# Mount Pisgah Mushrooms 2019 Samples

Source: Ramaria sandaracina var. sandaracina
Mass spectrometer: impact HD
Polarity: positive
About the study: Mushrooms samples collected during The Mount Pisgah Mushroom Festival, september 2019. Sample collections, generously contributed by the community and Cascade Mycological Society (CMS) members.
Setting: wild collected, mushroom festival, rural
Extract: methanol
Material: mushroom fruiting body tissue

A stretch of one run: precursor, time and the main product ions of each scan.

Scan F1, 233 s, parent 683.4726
277.2019 (2) / 293.1998 (7) / 325.1888 (3) / 349.1911 (2) / 350.1901 (3) / 351.2052 (75) / 352.2093 (24) / 353.2208 (100) / 354.2246 (22) / 355.2004 (13) / 355.2309 (6) / 356.2039 (3) / 369.1886 (3) / 622.0264 (2) / 680.4142 (2) / 681.4308 (3)

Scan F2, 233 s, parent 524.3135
95.0570 (5) / 127.0074 (19) / 136.9995 (9) / 145.0211 (13) / 165.1074 (8) / 184.0534 (6) / 185.0786 (18) / 186.0858 (6) / 194.0635 (8) / 209.0933 (9) / 277.2023 (7) / 293.1996 (7) / 295.2148 (10) / 320.1743 (10) / 337.2422 (5) / 365.2234 (17) / 389.2709 (6) / 421.2457 (74) / 422.2485 (23) / 448.3498 (5) / 480.3217 (100) / 481.3246 (34) / 482.3238 (11) / 507.3748 (39) / 508.3767 (10) / 521.2906 (7) / 521.3297 (7) / 522.3373 (9)

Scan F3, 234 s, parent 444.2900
132.0407 (9) / 196.1144 (10) / 214.1263 (5) / 222.1326 (2) / 234.1333 (4) / 250.1290 (11) / 251.1326 (3) / 252.1435 (2) / 262.1304 (5) / 268.1412 (8) / 272.1714 (4) / 277.2039 (4) / 280.1411 (45) / 281.1445 (9) / 288.1678 (4) / 295.2145 (8) / 298.1522 (6) / 316.1648 (100) / 317.1674 (20) / 318.1706 (3) / 408.2674 (2) / 441.3274 (9) / 442.3285 (4) / 444.2901 (36)

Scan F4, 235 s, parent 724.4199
136.9992 (11) / 194.0625 (100) / 195.0654 (8) / 208.0791 (7) / 263.1254 (5) / 264.1572 (4) / 265.1414 (16) / 282.1680 (6) / 293.1992 (31) / 294.2038 (5) / 303.1115 (4) / 429.2218 (13) / 447.2330 (6) / 468.2699 (7) / 482.2862 (5) / 504.2930 (87) / 505.2968 (17) / 518.3091 (11) / 575.3694 (6) / 592.3954 (25) / 593.3997 (6) / 692.3923 (44) / 693.3945 (20) / 694.3990 (5) / 708.3869 (4) / 710.4044 (10) / 711.3955 (5) / 724.4172 (6)

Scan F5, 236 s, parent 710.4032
136.9989 (2) / 194.0628 (19) / 195.0649 (2) / 263.1238 (3) / 265.1407 (9) / 282.1685 (21) / 283.1725 (3) / 293.1987 (3) / 351.2040 (5) / 375.2050 (4) / 379.2032 (4) / 381.1792 (4) / 381.2141 (5) / 383.2312 (4) / 411.2066 (7) / 468.2679 (4) / 470.2842 (2) / 486.2827 (17) / 487.2862 (6) / 488.2977 (22) / 489.3005 (6) / 504.2896 (2) / 692.3936 (24) / 693.3943 (10) / 694.4030 (5) / 695.4118 (2) / 708.3874 (10) / 710.4031 (100)

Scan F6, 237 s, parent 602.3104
162.0006 (2) / 170.0791 (3) / 209.1362 (2) / 231.0277 (7) / 272.1053 (8) / 273.1126 (2) / 277.2032 (9) / 293.1980 (3) / 295.2147 (3) / 308.1946 (3) / 309.1769 (12) / 310.1820 (3) / 326.2060 (6) / 334.2098 (3) / 335.1946 (6) / 352.2211 (16) / 353.2195 (4) / 370.2318 (6) / 409.2459 (4) / 437.2413 (3) / 455.2527 (100) / 456.2560 (30) / 457.2536 (7) / 527.2770 (11) / 528.2808 (3) / 602.3094 (5)

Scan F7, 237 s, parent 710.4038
136.9996 (4) / 178.0659 (4) / 194.0621 (24) / 195.0669 (2) / 265.1408 (12) / 282.1684 (23) / 283.1713 (3) / 293.1988 (5) / 351.2008 (3) / 379.2023 (3) / 381.1829 (3) / 381.2141 (4) / 383.2277 (4) / 411.2112 (14) / 412.2142 (4) / 453.2200 (4) / 455.2332 (3) / 468.2714 (6) / 469.2755 (2) / 486.2821 (11) / 487.2822 (3) / 488.2950 (4) / 504.2953 (3) / 692.3929 (36) / 693.3951 (16) / 694.4047 (5) / 708.3895 (6) / 710.4041 (100)

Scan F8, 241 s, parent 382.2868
226.1639 (3) / 236.1502 (3) / 254.1604 (100) / 255.1631 (16) / 295.2156 (2) / 334.2259 (5) / 380.2884 (3) / 382.2876 (39)

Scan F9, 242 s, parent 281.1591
81.0408 (5) / 91.0253 (4) / 95.0216 (6) / 95.0577 (5) / 105.0430 (6) / 107.0583 (12) / 109.0721 (7) / 110.0476 (4) / 117.0449 (5) / 131.0629 (6) / 135.0591 (5) / 135.0918 (6) / 145.0761 (11) / 147.0581 (6) / 153.0170 (4) / 170.0852 (4) / 173.0735 (4) / 173.1092 (5) / 181.0795 (5) / 216.0746 (4) / 219.0999 (4) / 224.0679 (4) / 237.1451 (6) / 243.0879 (5) / 279.0856 (4) / 279.1411 (5) / 279.1713 (4) / 281.1594 (100)

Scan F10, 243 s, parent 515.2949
188.0508 (3) / 203.1210 (3) / 270.1927 (6) / 277.2023 (4) / 295.2150 (9) / 296.2200 (2) / 351.1766 (2) / 369.1918 (16) / 370.1938 (4) / 387.1997 (17) / 388.2050 (4) / 389.2238 (8) / 405.2176 (14) / 406.2223 (2) / 495.2717 (4) / 497.2870 (3) / 498.2805 (2) / 512.2656 (5) / 512.3121 (2) / 513.2798 (100) / 515.2928 (45)

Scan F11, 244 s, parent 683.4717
351.2046 (15) / 352.2086 (4) / 353.2209 (100) / 354.2242 (21) / 355.2269 (3)

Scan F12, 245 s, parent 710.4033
136.9992 (4) / 194.0626 (38) / 195.0656 (4) / 213.0219 (11) / 223.0919 (3) / 265.1399 (4) / 282.1687 (7) / 349.1900 (5) / 351.2048 (15) / 352.2074 (3) / 353.2209 (29) / 354.2224 (4) / 365.2204 (4) / 367.2011 (4) / 381.2173 (8) / 383.1970 (21) / 383.2314 (16) / 411.2094 (4) / 417.1828 (6) / 418.1885 (6) / 486.2811 (9) / 487.2852 (3) / 488.2970 (7) / 500.2989 (4) / 574.3828 (7) / 692.3961 (4) / 708.3891 (20) / 710.4035 (100)

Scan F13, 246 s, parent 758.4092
137.0000 (2) / 194.0623 (22) / 195.0665 (3) / 265.1415 (4) / 282.1693 (11) / 283.1726 (1) / 285.0984 (2) / 293.2001 (3) / 294.2013 (1) / 295.2146 (2) / 303.1125 (3) / 351.2051 (1) / 353.2208 (4) / 383.2294 (1) / 425.2443 (2) / 427.2592 (4) / 429.2155 (2) / 431.2339 (1) / 477.2281 (1) / 534.2856 (9) / 535.2883 (3) / 545.3062 (2) / 622.3882 (3) / 623.3942 (1) / 741.3996 (1) / 756.3931 (2) / 756.4412 (2) / 758.4081 (100)

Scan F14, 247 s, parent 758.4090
129.1139 (2) / 131.0646 (2) / 137.0001 (3) / 194.0629 (36) / 195.0685 (5) / 265.1399 (8) / 282.1689 (12) / 283.1712 (3) / 285.0978 (2) / 293.1999 (8) / 303.1119 (4) / 331.1822 (2) / 353.2198 (4) / 381.2148 (2) / 383.2320 (2) / 427.2183 (8) / 429.2215 (2) / 431.2361 (2) / 453.2178 (3) / 477.2299 (2) / 534.2917 (4) / 548.3044 (3) / 622.3935 (5) / 623.3890 (3) / 741.3935 (2) / 755.4007 (3) / 756.4020 (5) / 758.4096 (100)

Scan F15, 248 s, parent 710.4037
194.0624 (19) / 195.0664 (2) / 213.0217 (3) / 265.1419 (2) / 282.1693 (6) / 293.2007 (3) / 353.2211 (7) / 365.2206 (5) / 365.2706 (2) / 367.2375 (100) / 368.2412 (18) / 369.1879 (5) / 369.2431 (3) / 381.2177 (5) / 383.2313 (9) / 387.1974 (5) / 411.2094 (2) / 417.1829 (3) / 418.1890 (2) / 429.2220 (3) / 486.2814 (6) / 574.3853 (4) / 692.3916 (3) / 708.3885 (11) / 710.4033 (60)

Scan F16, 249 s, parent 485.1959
121.0760 (15) / 169.0475 (23) / 184.0551 (18) / 193.1041 (29) / 195.0436 (25) / 209.0597 (20) / 212.0932 (72) / 213.0581 (24) / 215.0898 (16) / 250.1119 (24) / 268.1219 (38) / 281.0886 (20) / 293.2027 (21) / 295.1021 (67) / 295.2150 (19) / 296.1089 (17) / 299.0981 (73) / 315.1271 (37) / 325.1468 (19) / 348.1891 (17) / 381.1447 (68) / 451.2198 (31) / 469.2341 (30) / 482.2867 (16) / 482.3242 (20) / 483.2684 (51) / 483.3029 (99) / 485.1966 (100)

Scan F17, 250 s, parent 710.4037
194.0626 (10) / 367.2372 (100) / 368.2406 (20) / 369.2428 (2) / 486.2822 (3) / 574.3861 (2) / 708.3878 (3) / 710.4034 (31)

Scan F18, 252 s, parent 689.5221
81.0386 (4) / 135.0936 (9) / 149.1109 (9) / 151.0887 (7) / 155.1211 (7) / 159.0946 (11) / 177.1068 (13) / 179.1224 (4) / 189.0943 (4) / 195.1190 (25) / 209.1349 (11) / 213.1317 (5) / 227.1478 (100) / 228.1513 (13) / 277.2021 (18) / 278.2077 (5) / 293.1991 (19) / 295.2136 (12) / 309.2313 (6) / 349.1890 (14) / 351.2045 (10) / 353.2208 (12) / 367.2375 (25) / 368.2400 (4) / 381.2182 (5) / 383.2306 (5) / 470.2856 (5) / 687.4384 (4)

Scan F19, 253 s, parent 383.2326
315.1803 (4) / 333.1926 (14) / 334.1964 (3) / 365.2212 (74) / 366.2238 (14) / 367.2243 (2) / 381.2174 (12) / 383.2322 (100)

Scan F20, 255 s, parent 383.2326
315.1816 (3) / 333.1933 (15) / 334.1966 (2) / 365.2215 (77) / 366.2253 (12) / 367.2256 (2) / 381.2162 (5) / 383.2326 (100)

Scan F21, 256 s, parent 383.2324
315.1826 (4) / 333.1927 (16) / 334.1971 (3) / 365.2212 (79) / 366.2246 (13) / 367.2272 (2) / 381.2161 (2) / 383.2325 (100)

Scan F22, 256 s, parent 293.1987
79.0232 (15) / 81.0393 (17) / 91.0251 (17) / 93.0409 (16) / 95.0204 (100) / 95.0570 (13) / 105.0428 (15) / 107.0219 (17) / 107.0583 (18) / 109.0376 (13) / 117.0433 (10) / 119.0589 (14) / 121.0389 (10) / 123.0551 (10) / 131.0604 (13) / 133.0769 (20) / 135.0926 (13) / 145.0782 (25) / 147.0575 (11) / 147.0937 (11) / 149.0732 (36) / 151.0896 (22) / 159.0946 (11) / 163.0907 (49) / 165.1065 (18) / 187.0923 (11) / 223.1164 (25) / 293.1998 (16)

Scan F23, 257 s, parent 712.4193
136.9995 (3) / 194.0624 (27) / 195.0659 (4) / 223.0917 (6) / 237.1082 (3) / 265.1407 (3) / 282.1686 (2) / 293.1995 (3) / 351.2049 (4) / 353.2201 (7) / 365.2213 (10) / 366.2235 (2) / 367.2368 (27) / 368.2400 (5) / 383.2328 (68) / 384.2362 (12) / 385.2399 (2) / 413.2264 (2) / 417.1836 (16) / 418.1880 (5) / 431.2377 (2) / 488.2976 (14) / 489.3003 (5) / 576.4014 (4) / 694.4088 (18) / 695.4104 (9) / 710.4034 (11) / 712.4193 (100)

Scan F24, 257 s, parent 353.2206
93.0402 (5) / 95.0574 (7) / 105.0418 (4) / 107.0563 (5) / 109.0746 (6) / 119.0583 (4) / 121.0747 (7) / 133.0767 (9) / 145.0790 (8) / 149.0705 (6) / 159.0978 (9) / 163.0898 (6) / 167.0838 (9) / 175.1272 (4) / 210.1081 (5) / 221.0978 (4) / 232.1120 (4) / 250.1304 (7) / 253.1838 (5) / 259.1923 (4) / 269.1753 (5) / 271.1949 (8) / 287.1904 (9) / 333.1974 (6) / 335.2096 (65) / 336.2126 (7) / 351.2054 (87) / 353.2198 (100)

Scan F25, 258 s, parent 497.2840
131.0220 (1) / 206.0842 (1) / 358.2866 (1) / 389.2225 (15) / 390.2256 (4) / 391.2310 (1) / 439.2396 (1) / 442.3094 (1) / 460.3212 (1) / 478.3336 (2) / 479.3380 (1) / 495.2689 (2) / 495.3381 (1) / 495.3713 (1) / 497.2838 (100)

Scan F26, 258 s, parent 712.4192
136.9994 (3) / 193.0539 (2) / 194.0623 (23) / 195.0658 (3) / 223.0909 (4) / 265.1411 (3) / 293.1988 (2) / 351.2049 (3) / 365.2201 (6) / 367.2369 (34) / 368.2399 (7) / 383.2323 (18) / 384.2374 (4) / 413.2253 (3) / 417.1830 (10) / 418.1864 (4) / 431.2385 (3) / 449.2471 (2) / 470.2872 (4) / 486.2803 (3) / 488.2982 (10) / 489.3024 (3) / 576.4016 (3) / 694.4083 (18) / 695.4115 (9) / 696.4123 (2) / 710.4029 (14) / 712.4191 (100)

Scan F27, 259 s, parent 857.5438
365.2215 (4) / 367.2368 (4) / 381.2166 (2) / 383.2326 (39) / 384.2357 (9) / 495.2676 (2) / 497.2840 (100) / 498.2878 (31) / 499.2914 (6) / 513.2714 (4) / 515.2928 (2) / 810.5664 (2)

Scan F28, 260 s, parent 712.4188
136.9993 (4) / 194.0622 (29) / 195.0661 (4) / 208.0779 (2) / 223.0910 (4) / 265.1407 (3) / 282.1681 (2) / 293.1982 (2) / 351.2065 (3) / 365.2219 (4) / 367.2368 (16) / 368.2403 (3) / 381.2182 (2) / 383.2322 (10) / 384.2377 (2) / 413.2251 (3) / 417.1832 (11) / 418.1882 (4) / 470.2874 (4) / 488.2970 (13) / 489.3014 (4) / 502.3113 (2) / 576.3972 (3) / 694.4083 (22) / 695.4122 (10) / 696.4174 (2) / 710.4025 (22) / 712.4178 (100)

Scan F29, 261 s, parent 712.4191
136.9995 (4) / 194.0626 (38) / 195.0665 (5) / 223.0915 (3) / 265.1411 (4) / 293.1987 (4) / 351.2058 (7) / 365.2191 (4) / 367.2340 (3) / 381.2166 (7) / 382.2226 (3) / 383.2316 (17) / 384.2332 (3) / 413.2300 (4) / 417.1847 (7) / 418.1900 (3) / 488.2993 (4) / 497.2842 (6) / 498.2877 (2) / 502.3139 (3) / 558.3927 (2) / 576.3998 (5) / 694.4088 (18) / 695.4123 (9) / 696.4130 (4) / 709.3898 (2) / 710.4055 (12) / 712.4196 (100)

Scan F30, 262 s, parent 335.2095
81.0398 (6) / 83.0552 (4) / 90.0256 (8) / 93.0406 (4) / 95.0572 (13) / 97.0725 (4) / 102.0268 (6) / 109.0744 (8) / 123.0909 (4) / 135.0930 (4) / 212.2199 (8) / 238.2376 (10) / 242.2321 (6) / 250.2383 (27) / 251.2229 (18) / 252.2535 (6) / 254.2329 (6) / 262.2399 (16) / 263.2390 (4) / 268.2513 (4) / 280.2502 (43) / 281.2532 (10) / 298.2618 (69) / 299.2643 (19) / 316.2734 (100) / 317.2765 (28) / 333.1932 (10) / 335.2080 (6)

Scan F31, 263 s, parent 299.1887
91.0242 (2) / 93.0403 (3) / 95.0572 (2) / 105.0426 (3) / 119.0589 (3) / 121.0760 (3) / 129.0443 (3) / 130.0524 (4) / 131.0610 (8) / 133.0762 (3) / 143.0631 (3) / 145.0779 (100) / 146.0815 (9) / 147.0930 (5) / 157.0790 (4) / 159.0959 (3) / 169.0799 (7) / 171.0954 (4) / 183.0978 (3) / 185.1126 (4) / 195.0994 (3) / 197.1142 (11) / 198.1194 (2) / 211.1295 (4) / 238.1565 (3) / 253.1792 (3) / 284.1642 (7) / 299.1885 (35)

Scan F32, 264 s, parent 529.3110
163.0509 (1) / 184.0542 (1) / 193.1026 (1) / 203.1173 (1) / 223.1159 (1) / 238.1318 (1) / 277.2028 (1) / 286.1656 (1) / 293.1989 (2) / 294.1941 (1) / 295.2160 (1) / 332.1744 (1) / 389.2230 (21) / 390.2263 (6) / 391.2369 (2) / 494.3222 (1) / 497.2821 (1) / 511.2750 (1) / 526.2792 (1) / 526.3393 (1) / 527.2947 (5) / 529.3109 (100)

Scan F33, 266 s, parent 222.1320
91.0247 (3) / 106.0378 (38) / 107.0456 (100) / 108.0511 (12) / 118.0391 (10) / 119.0468 (2) / 120.0549 (47) / 121.0585 (4) / 134.0721 (31) / 135.0764 (2) / 176.1229 (56) / 177.1257 (5)

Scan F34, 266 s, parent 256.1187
79.0234 (11) / 91.0233 (5) / 103.0266 (40) / 105.0426 (9) / 106.0380 (32) / 107.0217 (12) / 107.0459 (79) / 108.0532 (10) / 115.0273 (3) / 117.0301 (8) / 118.0382 (17) / 120.0546 (7) / 121.0392 (4) / 121.0760 (3) / 131.0249 (11) / 131.0623 (3) / 132.0563 (37) / 135.0550 (3) / 141.0453 (3) / 143.0642 (3) / 145.0820 (3) / 178.0642 (3) / 180.0610 (3) / 194.0783 (3) / 195.0849 (19) / 195.1563 (3) / 210.1099 (100) / 211.1121 (20)

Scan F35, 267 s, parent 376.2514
86.0294 (1) / 125.0464 (2) / 126.0299 (2) / 159.0959 (1) / 191.0971 (2) / 208.1264 (5) / 209.1112 (16) / 210.0965 (2) / 210.1109 (2) / 218.1115 (7) / 219.0946 (2) / 260.1370 (1) / 274.1763 (1) / 275.1616 (11) / 276.1647 (2) / 292.1899 (29) / 293.1751 (17) / 294.1781 (4) / 302.1747 (31) / 303.1762 (4) / 304.1817 (1) / 343.2148 (1) / 351.1786 (1) / 358.2391 (3) / 358.2878 (1) / 376.2519 (100)

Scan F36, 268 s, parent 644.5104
72.0119 (3) / 212.2200 (8) / 213.2045 (4) / 251.2224 (9) / 268.2496 (29) / 269.2539 (4) / 278.2344 (3) / 279.2191 (3) / 286.2604 (2) / 296.2468 (26) / 297.2495 (6) / 314.2579 (81) / 315.2605 (15) / 316.2657 (2) / 317.1989 (3) / 332.2691 (44) / 333.1938 (8) / 333.2719 (9) / 335.2094 (100) / 336.2125 (14) / 337.2238 (11)

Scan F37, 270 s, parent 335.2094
81.0390 (1) / 95.0566 (2) / 97.0338 (1) / 107.0582 (3) / 119.0586 (1) / 133.0785 (2) / 145.0778 (1) / 147.0943 (1) / 171.0977 (1) / 173.1102 (1) / 175.0910 (1) / 176.1237 (3) / 185.1125 (1) / 191.0837 (1) / 195.0805 (1) / 197.1156 (1) / 207.0820 (3) / 225.0953 (1) / 241.1778 (1) / 253.1792 (1) / 259.1886 (2) / 261.0876 (1) / 269.2540 (1) / 287.1875 (2) / 294.2301 (1) / 317.1967 (2) / 333.1937 (26) / 335.2088 (100)

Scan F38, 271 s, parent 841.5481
333.1953 (3) / 335.2093 (8) / 367.2369 (12) / 368.2416 (2) / 495.2689 (8) / 496.2729 (3) / 497.2837 (16) / 498.2870 (5) / 499.2948 (2) / 527.2967 (6) / 528.2984 (3) / 529.3112 (100) / 530.3152 (31) / 531.3176 (7)

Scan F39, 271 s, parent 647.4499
333.1938 (28) / 334.1969 (6) / 335.2094 (100) / 336.2128 (20) / 337.2198 (5)

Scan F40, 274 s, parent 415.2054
91.0252 (4) / 107.0583 (11) / 119.0597 (100) / 120.0632 (10) / 133.0412 (3) / 135.0562 (16)

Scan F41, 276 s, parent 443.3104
86.0663 (62) / 95.0574 (7) / 107.0577 (5) / 123.0923 (4) / 128.0450 (9) / 130.0620 (5) / 132.0044 (7) / 132.0777 (100) / 133.0790 (9) / 134.0562 (5) / 135.0920 (5) / 145.0781 (6) / 147.0942 (5) / 173.0748 (8) / 187.0902 (4) / 189.0735 (10) / 191.0875 (5) / 207.0843 (14) / 225.1080 (7) / 315.2211 (36) / 316.2258 (9) / 397.3033 (4) / 405.2737 (4) / 423.2847 (8) / 425.3315 (22) / 426.3333 (7) / 441.2924 (7) / 443.3095 (5)

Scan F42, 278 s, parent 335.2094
95.0577 (2) / 108.0538 (2) / 118.0390 (2) / 120.0551 (15) / 131.0607 (3) / 134.0722 (8) / 135.0439 (2) / 148.0535 (9) / 176.1230 (100) / 177.1262 (12) / 255.1980 (2) / 264.1455 (6) / 294.2315 (2) / 335.2094 (69)

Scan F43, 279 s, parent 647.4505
333.1939 (4) / 335.2093 (100) / 336.2126 (22) / 337.2248 (33) / 338.2279 (5)

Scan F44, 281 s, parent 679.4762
317.1979 (12) / 318.2009 (2) / 333.1941 (2) / 335.2092 (12) / 336.2131 (2) / 337.2243 (2) / 349.2256 (5) / 365.2209 (6) / 367.2372 (100) / 368.2406 (22) / 369.2435 (3)

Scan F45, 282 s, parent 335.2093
95.0568 (4) / 105.0417 (4) / 106.0367 (4) / 109.0732 (5) / 119.0563 (4) / 120.0545 (8) / 132.0542 (7) / 133.0781 (6) / 135.0444 (22) / 146.0737 (3) / 148.0524 (50) / 149.0596 (14) / 151.0880 (4) / 173.1117 (4) / 176.1199 (5) / 185.1123 (3) / 190.1030 (4) / 195.0786 (3) / 204.1215 (6) / 206.1359 (34) / 234.1331 (15) / 247.0709 (3) / 253.1799 (4) / 255.1980 (3) / 263.1397 (5) / 294.2307 (8) / 333.1936 (63) / 335.2111 (100)

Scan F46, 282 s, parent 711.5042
317.1981 (10) / 318.2017 (2) / 349.2255 (4) / 365.2212 (7) / 367.2371 (100) / 368.2404 (22) / 369.2432 (3)

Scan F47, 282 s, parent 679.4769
317.1978 (11) / 318.2017 (3) / 333.1937 (21) / 334.1972 (4) / 335.2094 (30) / 336.2123 (6) / 337.2207 (2) / 349.2249 (4) / 365.2219 (6) / 367.2370 (100) / 368.2407 (21) / 369.2434 (3)

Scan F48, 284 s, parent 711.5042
317.1984 (3) / 363.2063 (5) / 364.2095 (4) / 365.2213 (42) / 366.2254 (11) / 367.2373 (100) / 368.2405 (23) / 369.2417 (3) / 381.2531 (5) / 397.2489 (3)

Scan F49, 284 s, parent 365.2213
121.0495 (1) / 121.0783 (1) / 123.0658 (1) / 131.0601 (1) / 157.0782 (1) / 159.0985 (1) / 165.0684 (1) / 173.1119 (1) / 187.0985 (1) / 195.0768 (1) / 213.0630 (1) / 220.1172 (1) / 233.1010 (1) / 278.1635 (1) / 281.1227 (1) / 315.1799 (1) / 317.1970 (1) / 329.2478 (1) / 331.1767 (2) / 332.1790 (1) / 333.1917 (2) / 345.1953 (2) / 346.2281 (1) / 347.2622 (1) / 347.2902 (1) / 348.2794 (1) / 363.2054 (8) / 365.2208 (100)

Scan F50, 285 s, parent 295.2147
67.0213 (5) / 79.0234 (5) / 81.0392 (11) / 91.0254 (8) / 93.0408 (15) / 95.0207 (19) / 95.0569 (14) / 97.0351 (5) / 105.0425 (5) / 107.0581 (13) / 109.0378 (7) / 109.0735 (13) / 119.0592 (9) / 121.0391 (6) / 121.0768 (11) / 123.0554 (6) / 133.0774 (5) / 135.0565 (5) / 135.0933 (11) / 137.0721 (8) / 139.0879 (6) / 145.0785 (8) / 149.0739 (7) / 151.0889 (9) / 163.0908 (9) / 165.1063 (6) / 275.1858 (5) / 293.1994 (100)

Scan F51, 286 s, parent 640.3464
81.0388 (2) / 122.0349 (9) / 140.0470 (12) / 152.0474 (7) / 170.0609 (6) / 188.0724 (29) / 189.0768 (3) / 206.0839 (7) / 220.0197 (9) / 276.0493 (3) / 293.1973 (3) / 294.0617 (8) / 331.1802 (2) / 333.1936 (54) / 334.1974 (8) / 335.2096 (4) / 337.2638 (100) / 338.2674 (23) / 339.2703 (2) / 538.2906 (19) / 539.2960 (5) / 556.3002 (36) / 557.3052 (11) / 558.3113 (3) / 586.3115 (4) / 604.3287 (2) / 637.4021 (2) / 640.3487 (2)
